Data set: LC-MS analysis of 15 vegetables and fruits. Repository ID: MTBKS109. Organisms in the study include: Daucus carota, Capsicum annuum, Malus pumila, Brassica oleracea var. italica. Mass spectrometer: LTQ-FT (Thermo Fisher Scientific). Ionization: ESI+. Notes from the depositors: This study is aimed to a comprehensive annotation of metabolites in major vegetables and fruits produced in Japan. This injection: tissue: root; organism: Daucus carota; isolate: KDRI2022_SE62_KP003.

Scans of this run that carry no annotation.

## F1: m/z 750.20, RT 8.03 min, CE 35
(580.63 100)|(661.66 41)|(686.87 41)|(731.50 81)|(734.47 34)|(750.44 48)

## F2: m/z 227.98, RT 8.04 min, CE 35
(186.84 100)

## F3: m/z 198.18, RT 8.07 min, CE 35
(68.89 50)|(71.95 18)|(78.93 17)|(80.85 50)|(82.97 100)|(85.96 23)|(92.89 43)|(94.82 45)|(96.88 100)|(99.83 34)|(106.98 63)|(108.99 20)|(110.98 33)|(114.01 39)|(121.04 47)|(124.92 28)|(128.06 29)|(180.12 30)

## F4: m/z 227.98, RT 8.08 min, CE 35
(186.84 100)|(210.15 3)

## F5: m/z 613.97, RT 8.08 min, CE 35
(380.55 19)|(469.88 18)|(550.41 50)|(553.86 23)|(554.51 53)|(572.94 44)|(577.72 71)|(596.63 23)|(597.39 100)|(613.66 61)

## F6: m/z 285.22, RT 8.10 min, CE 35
(123.02 91)|(147.00 57)|(154.92 46)|(169.01 32)|(183.12 21)|(187.09 10)|(189.10 20)|(197.10 79)|(201.08 16)|(211.06 11)|(222.80 11)|(225.18 64)|(229.28 12)|(239.10 17)|(243.09 100)|(243.94 47)|(257.25 14)|(267.07 64)

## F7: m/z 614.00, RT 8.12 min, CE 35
(356.10 50)|(443.25 100)|(524.78 35)|(567.72 46)|(583.99 83)|(596.71 16)|(597.56 35)|(613.68 40)

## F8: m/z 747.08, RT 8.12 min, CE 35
(644.69 24)|(666.63 100)|(711.08 52)|(728.80 49)|(738.17 53)

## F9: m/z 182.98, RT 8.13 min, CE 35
(141.80 100)

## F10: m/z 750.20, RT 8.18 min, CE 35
(455.79 29)|(686.89 68)|(703.93 100)|(708.65 18)|(731.96 42)|(733.00 91)

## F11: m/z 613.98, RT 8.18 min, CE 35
(281.23 33)|(500.03 23)|(516.25 21)|(534.95 19)|(567.98 49)|(568.71 18)|(595.60 100)|(596.62 34)|(613.76 38)

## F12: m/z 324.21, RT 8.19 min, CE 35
(268.17 46)|(269.22 100)

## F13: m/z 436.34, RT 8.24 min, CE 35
(149.00 5)|(390.93 100)

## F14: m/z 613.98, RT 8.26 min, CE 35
(477.94 9)|(524.18 18)|(534.57 13)|(547.83 24)|(568.09 34)|(569.21 25)|(575.70 15)|(577.20 24)|(590.57 75)|(595.64 100)

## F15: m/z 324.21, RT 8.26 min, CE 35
(213.04 3)|(268.17 41)|(269.14 100)

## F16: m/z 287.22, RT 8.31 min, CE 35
(147.04 11)|(149.03 14)|(158.93 12)|(160.86 11)|(177.01 18)|(189.05 15)|(190.30 14)|(198.95 16)|(215.16 13)|(217.22 17)|(223.00 29)|(225.03 28)|(231.22 16)|(242.47 12)|(245.01 24)|(245.89 16)|(259.12 15)|(269.22 100)

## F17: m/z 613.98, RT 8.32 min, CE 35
(298.35 31)|(336.87 41)|(439.01 38)|(517.72 100)|(528.94 55)|(552.49 54)|(572.75 63)|(596.06 72)

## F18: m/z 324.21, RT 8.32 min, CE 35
(268.11 36)|(269.11 100)

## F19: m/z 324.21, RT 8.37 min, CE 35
(212.09 3)|(268.12 100)

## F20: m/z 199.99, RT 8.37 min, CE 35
(158.87 100)|(181.85 5)

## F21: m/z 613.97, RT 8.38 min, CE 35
(408.07 23)|(478.93 31)|(533.65 25)|(559.86 15)|(572.66 29)|(577.77 10)|(597.46 32)|(603.61 100)

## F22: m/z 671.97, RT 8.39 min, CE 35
(625.87 69)|(627.51 34)|(643.88 100)|(651.66 74)|(653.62 98)|(654.26 84)|(656.55 37)

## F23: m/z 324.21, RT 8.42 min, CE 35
(268.12 100)

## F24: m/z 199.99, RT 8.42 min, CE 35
(158.90 100)|(182.00 6)

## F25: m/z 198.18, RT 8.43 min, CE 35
(66.87 19)|(68.90 48)|(71.93 19)|(78.85 19)|(80.87 49)|(82.85 89)|(85.93 17)|(92.84 45)|(94.85 49)|(96.94 100)|(99.90 41)|(106.93 56)|(110.89 44)|(113.92 21)|(120.95 69)|(125.01 22)|(128.06 28)|(180.08 26)

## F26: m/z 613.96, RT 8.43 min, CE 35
(523.89 72)|(525.84 50)|(556.56 35)|(567.98 90)|(572.85 100)|(590.83 55)|(593.40 64)|(597.41 13)|(604.53 53)

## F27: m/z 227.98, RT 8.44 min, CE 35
(186.82 100)|(209.28 4)|(210.02 4)

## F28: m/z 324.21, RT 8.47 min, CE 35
(212.11 3)|(268.11 100)

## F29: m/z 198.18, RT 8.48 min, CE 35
(66.91 18)|(68.92 43)|(71.85 18)|(78.89 26)|(80.78 40)|(82.93 87)|(85.90 26)|(92.86 47)|(94.89 45)|(96.78 100)|(99.92 30)|(106.90 45)|(110.97 35)|(114.01 34)|(120.91 51)|(124.85 24)|(127.94 35)|(180.06 27)

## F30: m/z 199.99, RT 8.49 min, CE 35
(158.81 100)|(182.07 7)

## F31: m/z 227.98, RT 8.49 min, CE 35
(186.85 100)|(210.14 5)

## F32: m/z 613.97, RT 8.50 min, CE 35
(296.78 49)|(355.00 100)|(595.13 99)

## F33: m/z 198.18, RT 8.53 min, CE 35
(66.91 18)|(68.88 39)|(71.89 17)|(78.91 19)|(80.85 43)|(82.88 100)|(92.92 40)|(94.95 44)|(96.91 77)|(99.83 38)|(106.97 53)|(110.84 23)|(113.98 28)|(120.87 47)|(125.01 18)|(128.09 27)|(135.09 16)|(180.00 22)

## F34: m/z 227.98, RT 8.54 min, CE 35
(186.94 100)

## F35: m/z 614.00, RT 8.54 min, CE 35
(205.04 39)|(221.08 20)|(269.27 41)|(356.88 11)|(430.21 32)|(456.10 18)|(497.80 30)|(499.81 19)|(541.89 7)|(552.71 45)|(569.40 22)|(572.65 100)|(586.23 25)|(588.54 56)|(593.79 24)|(596.06 11)|(596.77 43)|(613.78 44)

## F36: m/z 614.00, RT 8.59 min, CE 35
(357.17 38)|(532.33 25)|(537.89 18)|(557.73 14)|(569.75 23)|(572.53 24)|(578.70 26)|(595.89 100)|(597.30 47)

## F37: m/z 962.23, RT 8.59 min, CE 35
(915.63 51)|(944.19 100)

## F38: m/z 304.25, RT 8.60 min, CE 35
(227.75 4)|(242.30 3)|(246.16 5)|(258.31 7)|(259.10 15)|(262.77 100)|(263.91 22)|(268.35 4)|(275.82 4)|(276.90 9)|(280.78 29)|(286.08 47)|(287.01 29)|(289.07 5)|(294.91 6)

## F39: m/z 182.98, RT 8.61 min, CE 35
(141.82 100)

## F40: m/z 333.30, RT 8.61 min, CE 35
(116.88 28)|(139.04 10)|(140.72 24)|(173.59 5)|(174.92 16)|(192.99 100)|(198.54 32)|(205.14 4)|(226.71 5)|(257.01 26)|(273.10 10)|(275.10 4)|(287.09 38)|(291.70 26)|(292.34 4)|(298.02 4)|(304.99 4)|(315.01 44)

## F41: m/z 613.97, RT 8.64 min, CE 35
(358.34 58)|(483.95 22)|(518.05 11)|(523.79 15)|(567.94 15)|(570.70 68)|(575.66 51)|(576.56 37)|(585.97 100)|(588.03 41)|(595.58 90)|(613.82 18)

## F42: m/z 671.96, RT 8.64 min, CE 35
(612.60 100)|(624.90 56)|(625.64 40)|(630.70 22)|(635.86 90)|(656.23 40)|(662.22 15)

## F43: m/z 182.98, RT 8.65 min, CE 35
(141.80 100)

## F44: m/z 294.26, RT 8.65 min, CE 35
(249.02 100)|(252.82 5)

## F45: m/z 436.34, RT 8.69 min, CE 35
(390.93 100)

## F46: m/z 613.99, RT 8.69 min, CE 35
(526.44 37)|(551.16 49)|(567.38 42)|(593.48 21)|(596.85 100)|(613.79 16)

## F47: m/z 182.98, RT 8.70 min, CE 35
(141.81 100)

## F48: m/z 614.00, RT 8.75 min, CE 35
(265.14 39)|(537.29 66)|(568.07 79)|(570.82 46)|(580.01 33)|(590.43 65)|(604.83 100)

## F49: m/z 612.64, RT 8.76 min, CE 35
(265.07 37)|(313.97 15)|(355.33 23)|(357.05 31)|(526.98 40)|(552.96 100)|(571.54 25)|(576.92 62)|(582.79 19)|(594.82 41)

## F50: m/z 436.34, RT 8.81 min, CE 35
(390.97 100)

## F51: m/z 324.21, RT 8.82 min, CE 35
(212.99 3)|(268.16 33)|(269.13 100)

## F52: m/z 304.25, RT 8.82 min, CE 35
(135.84 4)|(176.02 3)|(194.24 3)|(199.05 12)|(201.86 4)|(205.97 3)|(227.95 4)|(241.00 4)|(257.85 7)|(258.64 21)|(261.08 6)|(262.85 100)|(263.93 39)|(276.83 7)|(280.76 49)|(286.24 43)|(286.94 84)|(295.02 5)

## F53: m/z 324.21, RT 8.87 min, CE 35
(212.02 3)|(268.14 100)

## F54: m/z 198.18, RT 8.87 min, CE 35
(68.84 50)|(70.89 18)|(71.88 23)|(80.86 56)|(82.87 100)|(85.89 18)|(92.95 51)|(94.96 62)|(96.92 94)|(99.87 32)|(106.92 61)|(108.96 18)|(110.90 38)|(114.00 34)|(120.94 58)|(125.01 24)|(128.08 36)|(180.05 22)

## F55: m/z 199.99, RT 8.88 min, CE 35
(158.81 100)|(181.93 8)

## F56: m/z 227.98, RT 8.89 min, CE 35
(186.88 100)|(209.86 6)

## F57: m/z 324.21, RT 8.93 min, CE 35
(212.14 3)|(268.12 100)

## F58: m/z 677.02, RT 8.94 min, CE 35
(635.62 98)|(640.70 22)|(647.22 43)|(648.45 25)|(658.09 97)|(659.60 42)|(667.67 100)

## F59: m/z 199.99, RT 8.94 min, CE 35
(158.79 100)|(182.04 5)

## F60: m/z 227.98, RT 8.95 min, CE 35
(186.92 100)|(210.05 4)

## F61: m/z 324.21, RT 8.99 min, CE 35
(212.08 4)|(268.14 100)

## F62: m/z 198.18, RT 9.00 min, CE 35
(68.95 38)|(78.89 18)|(80.92 53)|(82.81 100)|(85.97 24)|(92.90 48)|(94.92 48)|(96.93 78)|(99.91 37)|(107.01 55)|(109.06 17)|(110.92 40)|(113.94 36)|(121.01 71)|(125.01 23)|(128.10 42)|(162.99 18)|(180.11 18)

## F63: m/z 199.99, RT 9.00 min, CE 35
(158.91 100)|(181.89 7)

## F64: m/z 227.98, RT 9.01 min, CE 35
(186.91 100)|(210.03 6)

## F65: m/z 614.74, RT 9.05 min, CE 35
(395.14 41)|(540.88 20)|(550.97 72)|(568.29 11)|(569.17 100)|(573.53 16)|(578.97 67)|(596.88 12)

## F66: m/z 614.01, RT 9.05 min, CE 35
(264.85 14)|(355.32 19)|(540.28 15)|(551.16 17)|(552.02 11)|(560.11 11)|(567.92 43)|(585.83 13)|(593.58 49)|(595.24 21)|(595.92 58)|(597.49 11)|(614.32 100)

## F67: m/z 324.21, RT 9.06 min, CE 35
(268.09 26)|(269.14 100)

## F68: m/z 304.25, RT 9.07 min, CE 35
(132.17 6)|(166.03 3)|(199.15 13)|(202.09 5)|(221.26 5)|(221.97 4)|(224.59 4)|(227.94 5)|(257.96 19)|(258.98 12)|(262.93 100)|(263.90 16)|(276.89 4)|(280.85 27)|(281.87 4)|(285.89 18)|(286.67 97)|(295.01 6)

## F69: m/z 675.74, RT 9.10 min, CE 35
(587.57 37)|(611.92 46)|(613.19 77)|(615.02 16)|(629.77 100)|(657.78 39)|(675.40 36)

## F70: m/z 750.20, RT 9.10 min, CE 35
(511.76 32)|(708.91 100)|(720.90 67)|(725.68 80)|(731.62 57)|(742.69 50)

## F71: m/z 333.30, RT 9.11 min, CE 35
(116.91 30)|(139.01 17)|(140.71 23)|(177.09 6)|(180.88 7)|(192.92 100)|(198.45 21)|(242.44 5)|(255.09 9)|(256.75 28)|(273.75 5)|(286.72 13)|(287.36 29)|(290.08 8)|(291.76 24)|(304.78 6)|(315.15 35)|(323.68 11)

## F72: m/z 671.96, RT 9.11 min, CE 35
(491.04 49)|(625.90 90)|(630.73 24)|(646.53 68)|(651.14 87)|(663.84 100)

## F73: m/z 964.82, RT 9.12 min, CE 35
(920.70 59)|(942.99 19)|(948.41 100)

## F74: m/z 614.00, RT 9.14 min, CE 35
(271.17 10)|(372.83 34)|(439.06 24)|(469.29 57)|(540.73 51)|(550.96 43)|(570.90 59)|(573.35 9)|(577.74 32)|(590.96 26)|(595.82 100)|(611.64 14)
